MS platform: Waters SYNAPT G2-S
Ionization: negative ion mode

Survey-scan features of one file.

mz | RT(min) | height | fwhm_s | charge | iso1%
823.415 | 8.89 | 6.2e2 | 5 | - | -
432.221 | 8.90 | 2.5e3 | 4 | - | -
856.601 | 8.90 | 2.1e3 | 49 | - | -
518.287 | 8.90 | 1.5e3 | 12 | - | -
315.196 | 8.90 | 9.3e2 | 10 | - | -
790.593 | 8.90 | 7.3e2 | 34 | - | -
305.625 | 8.90 | 5.5e2 | 7 | - | -
569.308 | 8.92 | 3.9e3 | 3 | - | -
531.271 | 8.92 | 3.6e3 | 5 | 1 | 30
465.261 | 8.92 | 1.5e3 | 5 | - | -
639.276 | 8.92 | 1.5e3 | 7 | - | -
612.333 | 8.92 | 9.7e2 | 16 | - | -
724.336 | 8.92 | 6.0e2 | 8 | - | -
114.934 | 8.92 | 5.8e2 | 29 | - | -
669.324 | 8.94 | 4.2e3 | 17 | - | -
552.272 | 8.94 | 3.1e3 | 4 | - | -
379.155 | 8.94 | 2.8e3 | 11 | - | -
611.340 | 8.94 | 1.6e3 | 9 | - | -
797.651 | 8.94 | 1.4e3 | 78 | - | -
926.516 | 8.94 | 1.3e3 | 22 | - | -
289.184 | 8.94 | 1.3e3 | 17 | - | -
903.520 | 8.94 | 1.1e3 | 30 | - | -
558.284 | 8.94 | 1.1e3 | 17 | - | -
586.277 | 8.94 | 1.0e3 | 20 | 1 | 60
765.525 | 8.94 | 8.5e2 | 18 | - | -
499.245 | 8.94 | 8.2e2 | 14 | - | -
294.181 | 8.94 | 5.8e2 | 6 | - | -
767.540 | 8.95 | 3.8e3 | 57 | - | -
520.267 | 8.95 | 3.6e3 | 6 | 1 | 28
857.672 | 8.95 | 2.8e3 | 52 | 1 | 57
745.555 | 8.95 | 2.8e3 | 35 | 1 | 28
178.067 | 8.95 | 2.8e3 | 15 | - | -
453.261 | 8.95 | 2.6e3 | 6 | 1 | 26
831.656 | 8.95 | 2.5e3 | 43 | 1 | 53
183.012 | 8.95 | 2.2e3 | 8 | - | -
779.563 | 8.95 | 1.8e3 | 36 | - | -
702.542 | 8.95 | 1.2e3 | 19 | - | -
771.635 | 8.95 | 1.1e3 | 114 | - | -
771.569 | 8.95 | 1.1e3 | 39 | - | -
323.169 | 8.95 | 1.1e3 | 16 | - | -
779.360 | 8.95 | 1.1e3 | 24 | 1 | 55
845.674 | 8.95 | 9.9e2 | 35 | - | -
792.552 | 8.95 | 9.1e2 | 25 | - | -
751.544 | 8.95 | 8.3e2 | 17 | - | -
878.516 | 8.95 | 7.1e2 | 10 | - | -
728.556 | 8.95 | 6.6e2 | 10 | - | -
796.579 | 8.95 | 6.5e2 | 46 | - | -
857.398 | 8.95 | 5.9e2 | 8 | - | -
719.540 | 8.95 | 4.4e2 | 9 | - | -
566.249 | 8.97 | 2.0e3 | 7 | - | -
301.217 | 8.97 | 1.3e3 | 10 | - | -
681.324 | 8.97 | 9.2e2 | 27 | - | -
819.498 | 8.97 | 8.6e2 | 12 | - | -
1021.518 | 8.97 | 6.9e2 | 39 | - | -
915.435 | 8.97 | 6.5e2 | 21 | - | -
803.625 | 8.97 | 6.0e2 | 10 | - | -
598.187 | 9.00 | 1.7e3 | 8 | 1 | 40
901.506 | 9.00 | 1.1e3 | 34 | - | -
748.566 | 9.00 | 1.1e3 | 51 | - | -
554.287 | 9.00 | 1.1e3 | 8 | - | -
451.086 | 9.00 | 8.3e2 | 11 | - | -
902.544 | 9.00 | 8.2e2 | 37 | - | -
848.528 | 9.00 | 7.8e2 | 24 | - | -
1013.502 | 9.00 | 7.6e2 | 12 | - | -
878.587 | 9.00 | 7.5e2 | 76 | - | -
474.261 | 9.00 | 6.1e2 | 19 | - | -
840.419 | 9.00 | 5.5e2 | 10 | - | -
858.612 | 9.00 | 5.1e2 | 7 | - | -
495.271 | 9.02 | 2.2e3 | 6 | - | -
851.560 | 9.02 | 1.3e3 | 63 | - | -
723.334 | 9.02 | 1.2e3 | 26 | - | -
842.459 | 9.02 | 9.7e2 | 28 | - | -
568.302 | 9.02 | 9.6e2 | 10 | - | -
825.547 | 9.02 | 6.4e2 | 7 | - | -
805.577 | 9.03 | 3.6e3 | 183 | 1 | 41
902.528 | 9.03 | 2.4e3 | 21 | - | -
557.287 | 9.03 | 2.2e3 | 5 | - | -
393.294 | 9.03 | 1.2e3 | 8 | - | -
556.304 | 9.03 | 9.2e2 | 7 | - | -
929.602 | 9.03 | 6.1e2 | 19 | - | -
832.601 | 9.05 | 3.4e3 | 49 | 1 | 36
793.375 | 9.05 | 1.3e3 | 44 | - | -
687.543 | 9.05 | 1.3e3 | 77 | - | -
481.236 | 9.05 | 1.2e3 | 8 | - | -
867.457 | 9.05 | 7.7e2 | 20 | - | -
768.397 | 9.05 | 5.0e2 | 8 | - | -
695.339 | 9.07 | 2.8e3 | 26 | 1 | 43
747.563 | 9.07 | 2.5e3 | 53 | - | -
480.303 | 9.07 | 1.4e3 | 36 | - | -
857.605 | 9.07 | 1.1e3 | 40 | - | -
821.367 | 9.07 | 9.5e2 | 34 | - | -
671.339 | 9.07 | 9.5e2 | 11 | - | -
455.186 | 9.07 | 8.5e2 | 12 | - | -
529.310 | 9.09 | 2.8e3 | 17 | - | -
636.256 | 9.09 | 1.1e3 | 7 | - | -
847.527 | 9.09 | 9.6e2 | 32 | - | -
805.377 | 9.09 | 9.5e2 | 16 | - | -
857.391 | 9.09 | 8.4e2 | 11 | - | -
589.332 | 9.09 | 7.7e2 | 44 | - | -
451.265 | 9.09 | 6.7e2 | 6 | - | -
773.585 | 9.09 | 4.6e2 | 5 | - | -
455.315 | 9.10 | 4.0e3 | 4 | - | -
323.189 | 9.10 | 3.3e3 | 5 | - | -
883.442 | 9.10 | 3.0e3 | 25 | 1 | 43
357.140 | 9.10 | 2.1e3 | 51 | - | -
553.312 | 9.10 | 2.0e3 | 5 | - | -
335.188 | 9.10 | 1.8e3 | 6 | - | -
801.400 | 9.10 | 1.8e3 | 22 | - | -
951.532 | 9.10 | 1.4e3 | 14 | - | -
248.080 | 9.10 | 1.3e3 | 42 | - | -
879.411 | 9.10 | 1.3e3 | 34 | - | -
829.396 | 9.10 | 1.3e3 | 24 | - | -
304.236 | 9.10 | 1.1e3 | 25 | - | -
652.310 | 9.10 | 8.5e2 | 6 | - | -
738.352 | 9.10 | 7.7e2 | 38 | - | -
892.485 | 9.10 | 6.1e2 | 11 | - | -
525.304 | 9.10 | 5.6e2 | 5 | - | -
489.212 | 9.12 | 2.7e3 | 6 | - | -
491.277 | 9.12 | 2.0e3 | 7 | - | -
869.431 | 9.12 | 7.3e2 | 12 | - | -
943.500 | 9.12 | 5.8e2 | 19 | - | -
798.415 | 9.12 | 5.6e2 | 7 | - | -
772.641 | 9.12 | 5.2e2 | 17 | - | -
897.422 | 9.14 | 1.8e3 | 23 | - | -
194.906 | 9.14 | 1.3e3 | 7 | - | -
899.437 | 9.14 | 1.1e3 | 25 | - | -
716.577 | 9.14 | 6.2e2 | 11 | - | -
783.390 | 9.15 | 1.7e3 | 33 | - | -
859.407 | 9.15 | 9.8e2 | 23 | - | -
871.408 | 9.15 | 9.4e2 | 21 | - | -
625.204 | 9.15 | 9.0e2 | 15 | - | -
903.586 | 9.15 | 7.2e2 | 25 | - | -
819.393 | 9.15 | 7.2e2 | 20 | - | -
735.412 | 9.18 | 1.4e3 | 5 | - | -
755.359 | 9.18 | 1.2e3 | 8 | - | -
853.395 | 9.18 | 1.1e3 | 26 | - | -
721.356 | 9.18 | 1.0e3 | 47 | - | -
781.375 | 9.18 | 8.7e2 | 43 | - | -
758.383 | 9.18 | 7.6e2 | 28 | - | -
787.385 | 9.20 | 2.2e3 | 27 | 1 | 42
799.386 | 9.20 | 1.5e3 | 35 | - | -
255.233 | 9.20 | 1.3e3 | 10 | - | -
808.508 | 9.20 | 1.1e3 | 44 | - | -
745.375 | 9.20 | 1.0e3 | 36 | - | -
785.370 | 9.20 | 9.3e2 | 34 | - | -
866.458 | 9.20 | 9.2e2 | 6 | - | -
839.381 | 9.20 | 7.8e2 | 11 | - | -
841.397 | 9.22 | 4.0e3 | 22 | 1 | 50
855.412 | 9.22 | 2.6e3 | 24 | 1 | 54
367.215 | 9.22 | 2.5e3 | 5 | - | -
546.281 | 9.23 | 2.8e3 | 9 | - | -
881.428 | 9.23 | 2.4e3 | 31 | 1 | 55
823.386 | 9.23 | 2.3e3 | 23 | - | -
391.125 | 9.23 | 1.7e3 | 16 | - | -
431.117 | 9.23 | 1.7e3 | 19 | - | -
743.360 | 9.23 | 1.5e3 | 20 | 1 | 43
813.402 | 9.23 | 9.6e2 | 40 | - | -
711.335 | 9.23 | 6.6e2 | 16 | - | -
850.491 | 9.23 | 6.0e2 | 18 | - | -
570.282 | 9.25 | 3.9e3 | 5 | - | -
727.365 | 9.25 | 2.2e3 | 18 | 1 | 38
591.371 | 9.25 | 2.0e3 | 10 | - | -
767.360 | 9.25 | 1.2e3 | 41 | - | -
898.426 | 9.25 | 8.4e2 | 33 | - | -
1048.757 | 9.25 | 7.5e2 | 10 | - | -
798.411 | 9.25 | 6.6e2 | 20 | - | -
948.511 | 9.27 | 1.3e3 | 16 | - | -
659.340 | 9.27 | 1.0e3 | 6 | - | -
376.177 | 9.27 | 9.3e2 | 5 | - | -
1136.889 | 9.27 | 7.3e2 | 6 | - | -
506.287 | 9.29 | 4.1e3 | 5 | 1 | 30
531.202 | 9.29 | 3.3e3 | 3 | - | -
585.302 | 9.29 | 2.5e3 | 8 | - | -
711.370 | 9.29 | 2.1e3 | 50 | 1 | 49
474.261 | 9.29 | 1.9e3 | 12 | - | -
863.417 | 9.29 | 1.8e3 | 33 | - | -
792.483 | 9.29 | 1.5e3 | 8 | - | -
842.462 | 9.29 | 1.3e3 | 18 | - | -
699.330 | 9.29 | 1.2e3 | 35 | - | -
873.544 | 9.29 | 1.2e3 | 23 | - | -
811.386 | 9.29 | 1.1e3 | 37 | - | -
527.260 | 9.29 | 1.0e3 | 6 | - | -
901.502 | 9.29 | 8.5e2 | 21 | - | -
629.329 | 9.29 | 8.3e2 | 4 | - | -
687.362 | 9.29 | 7.1e2 | 9 | - | -
392.126 | 9.29 | 6.4e2 | 9 | - | -
880.417 | 9.29 | 5.9e2 | 26 | - | -
452.277 | 9.30 | 3.2e3 | 4 | - | -
814.462 | 9.30 | 2.1e3 | 5 | - | -
849.427 | 9.30 | 1.2e3 | 9 | - | -
520.303 | 9.32 | 4.0e3 | 6 | 1 | 30
756.391 | 9.32 | 1.6e3 | 22 | - | -
839.416 | 9.32 | 1.6e3 | 34 | 1 | 50
216.854 | 9.32 | 1.4e3 | 60 | - | -
848.450 | 9.32 | 9.7e2 | 10 | - | -
784.395 | 9.32 | 9.0e2 | 27 | - | -
791.396 | 9.32 | 9.0e2 | 67 | - | -
838.406 | 9.32 | 8.0e2 | 15 | - | -
872.451 | 9.32 | 6.2e2 | 14 | - | -
607.385 | 9.32 | 5.4e2 | 8 | - | -
586.311 | 9.34 | 2.5e3 | 7 | - | -
475.262 | 9.34 | 2.1e3 | 8 | - | -
797.407 | 9.34 | 1.4e3 | 17 | - | -
393.171 | 9.34 | 1.3e3 | 14 | - | -
796.393 | 9.34 | 1.2e3 | 31 | - | -
824.399 | 9.34 | 9.2e2 | 8 | - | -
735.333 | 9.34 | 7.5e2 | 36 | - | -
471.310 | 9.37 | 3.4e3 | 6 | - | -
538.314 | 9.37 | 2.7e3 | 6 | - | -
853.306 | 9.37 | 1.2e3 | 14 | 1 | 63
584.336 | 9.37 | 1.0e3 | 7 | - | -
812.537 | 9.37 | 7.8e2 | 14 | - | -
482.303 | 9.37 | 7.2e2 | 8 | - | -
469.294 | 9.38 | 2.8e3 | 4 | - | -
811.419 | 9.38 | 1.7e3 | 41 | - | -
791.357 | 9.38 | 1.2e3 | 14 | - | -
900.502 | 9.38 | 1.2e3 | 42 | - | -
847.524 | 9.38 | 8.8e2 | 17 | - | -
923.480 | 9.38 | 8.8e2 | 17 | - | -
819.496 | 9.38 | 8.4e2 | 33 | - | -
577.204 | 9.38 | 7.2e2 | 6 | - | -
349.242 | 9.38 | 6.0e2 | 6 | - | -
592.265 | 9.40 | 2.6e3 | 8 | 1 | 45
564.329 | 9.40 | 2.2e3 | 7 | - | -
757.376 | 9.40 | 1.9e3 | 38 | - | -
655.347 | 9.40 | 1.8e3 | 5 | 1 | 30
837.401 | 9.40 | 1.4e3 | 33 | - | -
821.364 | 9.40 | 1.3e3 | 9 | - | -
662.330 | 9.40 | 1.2e3 | 14 | - | -
824.389 | 9.40 | 1.0e3 | 34 | - | -
864.423 | 9.40 | 9.9e2 | 29 | - | -
409.235 | 9.40 | 9.8e2 | 7 | - | -
636.256 | 9.40 | 9.1e2 | 11 | - | -
349.204 | 9.40 | 9.0e2 | 9 | - | -
481.299 | 9.42 | 2.2e3 | 19 | - | -
795.391 | 9.42 | 1.7e3 | 31 | - | -
457.235 | 9.42 | 1.5e3 | 13 | - | -
459.231 | 9.42 | 1.4e3 | 7 | - | -
903.528 | 9.42 | 1.4e3 | 21 | - | -
868.453 | 9.42 | 9.8e2 | 18 | - | -
729.380 | 9.42 | 8.8e2 | 35 | - | -
877.433 | 9.42 | 7.0e2 | 20 | - | -
798.656 | 9.42 | 5.4e2 | 18 | - | -
539.298 | 9.43 | 1.7e3 | 18 | - | -
928.526 | 9.43 | 7.6e2 | 7 | - | -
796.512 | 9.43 | 5.8e2 | 6 | - | -
435.252 | 9.45 | 2.9e3 | 5 | 1 | 24
544.264 | 9.45 | 2.6e3 | 7 | - | -
829.577 | 9.45 | 2.6e3 | 61 | - | -
622.207 | 9.45 | 2.2e3 | 5 | - | -
1025.464 | 9.45 | 1.2e3 | 25 | 1 | 70
790.594 | 9.45 | 7.6e2 | 60 | - | -
433.215 | 9.47 | 1.2e3 | 5 | - | -
715.573 | 9.47 | 1.2e3 | 104 | - | -
772.524 | 9.47 | 1.2e3 | 31 | - | -
581.308 | 9.47 | 1.0e3 | 55 | - | -
899.518 | 9.47 | 8.5e2 | 21 | - | -
952.529 | 9.47 | 8.2e2 | 10 | - | -
880.451 | 9.47 | 7.7e2 | 21 | - | -
845.672 | 9.47 | 6.3e2 | 17 | - | -
797.280 | 9.49 | 2.3e3 | 20 | 1 | 43
874.486 | 9.49 | 2.0e3 | 44 | - | -
737.350 | 9.49 | 1.4e3 | 55 | - | -
927.529 | 9.49 | 9.8e2 | 14 | - | -
857.605 | 9.49 | 8.5e2 | 16 | - | -
890.463 | 9.49 | 5.5e2 | 10 | - | -
775.594 | 9.50 | 2.4e3 | 65 | - | -
765.341 | 9.50 | 2.3e3 | 16 | - | -
767.366 | 9.50 | 1.2e3 | 28 | - | -
867.458 | 9.50 | 1.2e3 | 8 | - | -
748.567 | 9.50 | 9.4e2 | 19 | - | -
837.537 | 9.50 | 6.8e2 | 8 | - | -
850.487 | 9.50 | 6.1e2 | 8 | - | -
709.355 | 9.52 | 4.2e3 | 25 | 1 | 42
632.319 | 9.52 | 2.3e3 | 8 | - | -
610.245 | 9.52 | 1.5e3 | 5 | - | -
879.448 | 9.52 | 1.4e3 | 40 | - | -
841.435 | 9.52 | 1.2e3 | 29 | - | -
797.406 | 9.52 | 1.0e3 | 26 | - | -
540.328 | 9.52 | 9.7e2 | 15 | - | -
535.304 | 9.52 | 9.0e2 | 11 | - | -
935.511 | 9.52 | 7.5e2 | 7 | - | -
833.415 | 9.52 | 7.2e2 | 19 | - | -
596.298 | 9.52 | 6.3e2 | 9 | - | -
676.346 | 9.52 | 6.2e2 | 12 | - | -
688.544 | 9.52 | 5.7e2 | 17 | - | -
801.541 | 9.52 | 5.2e2 | 6 | - | -
497.288 | 9.55 | 4.1e3 | 7 | - | -
902.517 | 9.55 | 1.6e3 | 68 | - | -
464.278 | 9.55 | 1.4e3 | 6 | - | -
941.520 | 9.55 | 1.0e3 | 38 | - | -
816.573 | 9.55 | 9.4e2 | 30 | - | -
653.299 | 9.55 | 8.3e2 | 7 | - | -
996.498 | 9.55 | 6.7e2 | 7 | - | -
551.298 | 9.57 | 3.0e3 | 5 | - | -
781.409 | 9.57 | 2.4e3 | 19 | 1 | 35
939.506 | 9.57 | 1.1e3 | 56 | - | -
904.527 | 9.57 | 1.0e3 | 42 | - | -
1013.505 | 9.57 | 9.2e2 | 57 | - | -
665.350 | 9.57 | 6.5e2 | 13 | - | -
895.519 | 9.57 | 5.1e2 | 9 | - | -
779.396 | 9.58 | 3.6e3 | 34 | 1 | 51
767.391 | 9.58 | 2.4e3 | 23 | 1 | 46
433.235 | 9.58 | 1.8e3 | 20 | - | -
271.228 | 9.58 | 1.7e3 | 7 | - | -
835.423 | 9.58 | 1.2e3 | 35 | - | -
792.553 | 9.58 | 7.4e2 | 17 | - | -
796.578 | 9.58 | 6.6e2 | 7 | - | -
425.257 | 9.60 | 3.1e3 | 5 | - | -
544.265 | 9.60 | 2.8e3 | 4 | - | -
999.527 | 9.60 | 2.6e3 | 24 | - | -
850.441 | 9.60 | 2.3e3 | 17 | 1 | 66
552.306 | 9.60 | 2.3e3 | 5 | - | -
893.494 | 9.60 | 1.2e3 | 19 | - | -
792.484 | 9.60 | 1.0e3 | 4 | - | -
656.317 | 9.60 | 8.6e2 | 11 | - | -
907.314 | 9.60 | 6.3e2 | 9 | - | -
833.403 | 9.60 | 5.7e2 | 7 | - | -
435.251 | 9.62 | 3.2e3 | 6 | - | -
640.194 | 9.62 | 2.9e3 | 5 | - | -
984.528 | 9.62 | 1.4e3 | 21 | - | -
805.377 | 9.62 | 1.2e3 | 33 | - | -
626.218 | 9.63 | 1.6e3 | 6 | - | -
792.396 | 9.63 | 6.4e2 | 32 | - | -
865.306 | 9.63 | 6.1e2 | 9 | - | -
876.567 | 9.63 | 5.2e2 | 8 | - | -
706.390 | 9.63 | 4.9e2 | 8 | - | -
523.303 | 9.65 | 4.1e3 | 4 | - | -
632.318 | 9.65 | 2.6e3 | 3 | - | -
660.258 | 9.65 | 2.4e3 | 4 | - | -
527.295 | 9.65 | 2.1e3 | 18 | - | -
848.535 | 9.65 | 1.5e3 | 8 | - | -
811.531 | 9.65 | 1.2e3 | 33 | - | -
480.273 | 9.65 | 9.9e2 | 4 | - | -
741.380 | 9.67 | 3.6e3 | 39 | 1 | 51
489.277 | 9.67 | 1.7e3 | 6 | - | -
183.013 | 9.67 | 4.5e2 | 5 | - | -
438.263 | 9.69 | 3.6e3 | 3 | - | -
327.233 | 9.69 | 2.9e3 | 3 | - | -
572.299 | 9.69 | 2.3e3 | 7 | - | -
699.245 | 9.69 | 1.9e3 | 10 | 1 | 47
852.483 | 9.69 | 1.8e3 | 8 | 1 | 56
900.507 | 9.69 | 1.5e3 | 30 | - | -
667.308 | 9.69 | 1.4e3 | 9 | - | -
738.386 | 9.69 | 1.2e3 | 31 | - | -
823.296 | 9.69 | 9.8e2 | 15 | - | -
679.365 | 9.69 | 8.2e2 | 10 | - | -
826.555 | 9.69 | 7.4e2 | 16 | - | -
808.432 | 9.69 | 6.4e2 | 9 | - | -
434.267 | 9.70 | 3.0e3 | 5 | - | -
743.394 | 9.70 | 1.3e3 | 26 | - | -
847.443 | 9.70 | 1.2e3 | 11 | - | -
812.425 | 9.70 | 9.2e2 | 35 | - | -
682.355 | 9.70 | 8.6e2 | 16 | - | -
951.500 | 9.70 | 8.1e2 | 6 | - | -
633.419 | 9.70 | 7.3e2 | 9 | - | -
836.429 | 9.70 | 5.9e2 | 6 | - | -
951.536 | 9.73 | 3.8e3 | 31 | - | -
552.308 | 9.73 | 3.0e3 | 5 | - | -
828.482 | 9.73 | 2.9e3 | 6 | - | -
874.478 | 9.73 | 1.5e3 | 8 | - | -
405.141 | 9.73 | 1.4e3 | 8 | - | -
995.495 | 9.73 | 1.1e3 | 68 | 1 | 62
852.461 | 9.73 | 7.8e2 | 11 | - | -
351.221 | 9.75 | 3.6e3 | 7 | - | -
279.233 | 9.75 | 3.5e3 | 8 | - | -
750.388 | 9.75 | 2.8e3 | 27 | - | -
544.264 | 9.75 | 2.6e3 | 7 | - | -
806.498 | 9.75 | 2.1e3 | 5 | - | -
1000.534 | 9.75 | 1.5e3 | 9 | - | -
736.369 | 9.75 | 1.1e3 | 33 | - | -
887.459 | 9.75 | 6.7e2 | 7 | - | -
626.218 | 9.77 | 4.2e3 | 4 | - | -
911.510 | 9.77 | 1.6e3 | 54 | 1 | 65
594.280 | 9.77 | 8.9e2 | 9 | - | -
553.314 | 9.78 | 3.7e3 | 19 | 1 | 47
660.260 | 9.78 | 3.2e3 | 3 | - | -
417.220 | 9.78 | 1.3e3 | 11 | - | -
955.529 | 9.78 | 9.7e2 | 9 | - | -
868.475 | 9.78 | 8.0e2 | 5 | - | -
757.413 | 9.78 | 7.3e2 | 24 | - | -
506.322 | 9.80 | 3.0e3 | 8 | 1 | 23
848.428 | 9.80 | 2.7e3 | 26 | - | -
308.216 | 9.80 | 1.4e3 | 19 | - | -
819.428 | 9.80 | 1.2e3 | 21 | - | -
928.519 | 9.80 | 8.9e2 | 11 | - | -
590.346 | 9.80 | 6.1e2 | 9 | - | -
337.204 | 9.80 | 6.0e2 | 6 | - | -
737.384 | 9.82 | 1.5e3 | 37 | - | -
535.305 | 9.82 | 1.2e3 | 7 | - | -
961.494 | 9.82 | 1.0e3 | 10 | - | -
796.528 | 9.82 | 9.4e2 | 9 | - | -
924.484 | 9.82 | 8.5e2 | 13 | - | -
752.403 | 9.82 | 7.2e2 | 23 | - | -
765.526 | 9.82 | 6.9e2 | 34 | - | -
279.164 | 9.82 | 6.5e2 | 10 | - | -
395.247 | 9.83 | 3.5e3 | 5 | - | -
307.223 | 9.83 | 3.0e3 | 28 | - | -
363.217 | 9.83 | 2.4e3 | 6 | - | -
373.203 | 9.83 | 1.9e3 | 29 | - | -
